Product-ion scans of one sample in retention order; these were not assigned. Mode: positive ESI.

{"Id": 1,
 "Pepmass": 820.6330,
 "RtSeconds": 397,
 "mass_to_charge": [184.073, 185.077, 761.596, 762.591],
 "intensity": [427, 71, 129, 999]}

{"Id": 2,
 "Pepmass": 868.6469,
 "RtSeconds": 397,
 "mass_to_charge": [184.073, 810.599, 868.656],
 "intensity": [100, 999, 234]}

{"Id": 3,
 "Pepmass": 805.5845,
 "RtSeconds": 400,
 "mass_to_charge": [184.073, 185.074, 620.576, 622.541, 622.568, 664.544, 746.527, 746.569, 747.580, 760.589, 794.586, 805.588],
 "intensity": [106, 13, 8, 9, 13, 9, 23, 9, 7, 107, 6, 999]}

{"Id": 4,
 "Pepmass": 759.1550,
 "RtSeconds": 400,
 "mass_to_charge": [184.074, 185.077, 186.078],
 "intensity": [999, 204, 42]}

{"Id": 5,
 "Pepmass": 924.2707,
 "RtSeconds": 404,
 "mass_to_charge": [221.086, 223.067, 266.998, 281.051, 297.082, 341.019, 355.069, 371.099, 415.033, 429.089, 445.118, 503.107, 519.139, 651.155, 836.603, 837.608, 889.234, 924.263],
 "intensity": [9, 10, 24, 56, 18, 66, 190, 202, 14, 157, 102, 24, 37, 10, 27, 24, 100, 999]}

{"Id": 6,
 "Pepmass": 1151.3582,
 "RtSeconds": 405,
 "mass_to_charge": [184.072, 357.063, 371.099, 373.097, 733.584, 733.632, 734.618, 755.606, 760.581, 761.555, 761.599, 782.514, 782.551, 782.588, 783.548, 786.606, 1151.372],
 "intensity": [120, 71, 83, 41, 58, 58, 131, 44, 999, 104, 148, 53, 585, 435, 109, 120, 765]}

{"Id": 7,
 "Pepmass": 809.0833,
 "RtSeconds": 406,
 "mass_to_charge": [184.073, 625.517, 626.523, 749.510, 750.511, 786.599],
 "intensity": [999, 119, 126, 131, 209, 72]}

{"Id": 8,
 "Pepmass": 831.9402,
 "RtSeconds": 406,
 "mass_to_charge": [184.073, 627.535, 648.568, 649.513, 772.564, 773.514, 786.595, 810.601, 811.609],
 "intensity": [192, 62, 84, 999, 87, 982, 54, 307, 314]}

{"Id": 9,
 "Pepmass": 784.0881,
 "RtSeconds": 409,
 "mass_to_charge": [184.073, 185.078],
 "intensity": [999, 42]}

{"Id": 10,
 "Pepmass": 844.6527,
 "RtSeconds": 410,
 "mass_to_charge": [184.072, 786.599, 844.644],
 "intensity": [110, 999, 303]}

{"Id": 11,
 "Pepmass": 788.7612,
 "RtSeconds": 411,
 "mass_to_charge": [125.000, 184.073, 185.076, 186.078, 786.094],
 "intensity": [76, 999, 579, 320, 140]}

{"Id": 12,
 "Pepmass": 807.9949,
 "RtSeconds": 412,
 "mass_to_charge": [146.983, 184.073, 185.076, 603.543, 625.518, 749.508, 786.601, 787.602, 788.608, 806.020],
 "intensity": [69, 645, 56, 149, 513, 719, 900, 999, 366, 43]}

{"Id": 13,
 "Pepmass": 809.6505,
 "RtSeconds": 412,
 "mass_to_charge": [184.073, 626.521, 750.513, 786.604, 791.642, 809.644],
 "intensity": [311, 40, 58, 18, 13, 999]}

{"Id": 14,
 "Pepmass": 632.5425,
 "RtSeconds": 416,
 "mass_to_charge": [243.210, 261.222, 335.258, 337.273, 339.288, 597.487, 615.497],
 "intensity": [63, 110, 468, 999, 40, 585, 897]}

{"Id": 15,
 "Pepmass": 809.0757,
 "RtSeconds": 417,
 "mass_to_charge": [184.073, 604.537, 625.512, 626.520, 749.505, 750.506],
 "intensity": [999, 40, 133, 177, 120, 279]}

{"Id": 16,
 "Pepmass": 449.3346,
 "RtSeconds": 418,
 "mass_to_charge": [59.063, 449.337],
 "intensity": [564, 999]}

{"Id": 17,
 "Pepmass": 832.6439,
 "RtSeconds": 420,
 "mass_to_charge": [184.073, 649.516, 773.508, 774.602],
 "intensity": [151, 253, 265, 999]}

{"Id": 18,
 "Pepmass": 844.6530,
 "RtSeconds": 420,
 "mass_to_charge": [184.074, 786.601],
 "intensity": [138, 999]}

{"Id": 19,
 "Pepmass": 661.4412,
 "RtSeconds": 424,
 "mass_to_charge": [381.125, 437.185, 493.251, 549.315, 605.373],
 "intensity": [54, 147, 449, 635, 999]}

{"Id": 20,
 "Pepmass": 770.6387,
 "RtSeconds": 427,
 "mass_to_charge": [184.073, 629.549],
 "intensity": [558, 999]}

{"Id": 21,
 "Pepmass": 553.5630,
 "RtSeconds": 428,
 "mass_to_charge": [252.269, 253.272, 264.270, 265.273, 282.280, 283.283, 505.517, 517.518, 535.528],
 "intensity": [70, 64, 601, 659, 99, 108, 57, 205, 999]}

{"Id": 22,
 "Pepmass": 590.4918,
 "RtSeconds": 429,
 "mass_to_charge": [177.109, 572.538, 573.402, 590.487],
 "intensity": [19, 53, 263, 999]}

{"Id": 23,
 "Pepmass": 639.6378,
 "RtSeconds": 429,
 "mass_to_charge": [88.114, 264.272, 283.259, 283.283, 284.267, 311.281, 311.303, 312.299, 336.179, 534.540, 552.523, 552.538, 565.258, 566.253, 622.311],
 "intensity": [698, 197, 183, 81, 102, 85, 85, 211, 67, 336, 57, 85, 86, 115, 999]}

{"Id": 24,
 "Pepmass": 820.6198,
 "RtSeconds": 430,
 "mass_to_charge": [184.073, 762.599, 820.622],
 "intensity": [210, 761, 999]}

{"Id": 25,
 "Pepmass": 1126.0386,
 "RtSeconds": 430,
 "mass_to_charge": [574.516, 1126.033],
 "intensity": [999, 513]}

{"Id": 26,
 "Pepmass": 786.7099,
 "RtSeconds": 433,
 "mass_to_charge": [125.001, 184.074, 185.076, 768.647, 784.146],
 "intensity": [50, 999, 308, 122, 66]}

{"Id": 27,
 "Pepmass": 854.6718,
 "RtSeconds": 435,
 "mass_to_charge": [184.074, 796.620, 854.673],
 "intensity": [111, 999, 325]}

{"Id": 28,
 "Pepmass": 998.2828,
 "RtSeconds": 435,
 "mass_to_charge": [281.051, 341.010, 341.023, 355.071, 371.099, 415.028, 429.086, 445.117, 503.110, 519.156, 579.533, 720.550, 810.603, 921.597, 963.215, 963.238, 963.257, 998.287],
 "intensity": [52, 31, 12, 129, 129, 28, 95, 108, 70, 27, 54, 65, 32, 43, 30, 11, 49, 999]}

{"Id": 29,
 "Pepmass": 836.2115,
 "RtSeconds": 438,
 "mass_to_charge": [184.074, 281.050, 355.073, 356.073, 357.061, 371.099, 372.102, 373.099, 445.124, 446.123, 447.109, 653.550, 776.583, 777.548, 777.595, 833.580, 833.658, 836.213],
 "intensity": [330, 30, 90, 49, 43, 108, 58, 95, 48, 53, 47, 35, 38, 43, 54, 32, 29, 999]}

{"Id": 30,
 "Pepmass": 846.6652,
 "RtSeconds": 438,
 "mass_to_charge": [184.074, 788.615],
 "intensity": [136, 999]}

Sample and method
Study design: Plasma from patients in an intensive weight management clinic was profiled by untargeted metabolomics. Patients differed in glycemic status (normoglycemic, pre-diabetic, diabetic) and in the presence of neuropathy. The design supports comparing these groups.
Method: reversed-phase LC-MS QTOF positive mode
Run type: pooled QC
Study: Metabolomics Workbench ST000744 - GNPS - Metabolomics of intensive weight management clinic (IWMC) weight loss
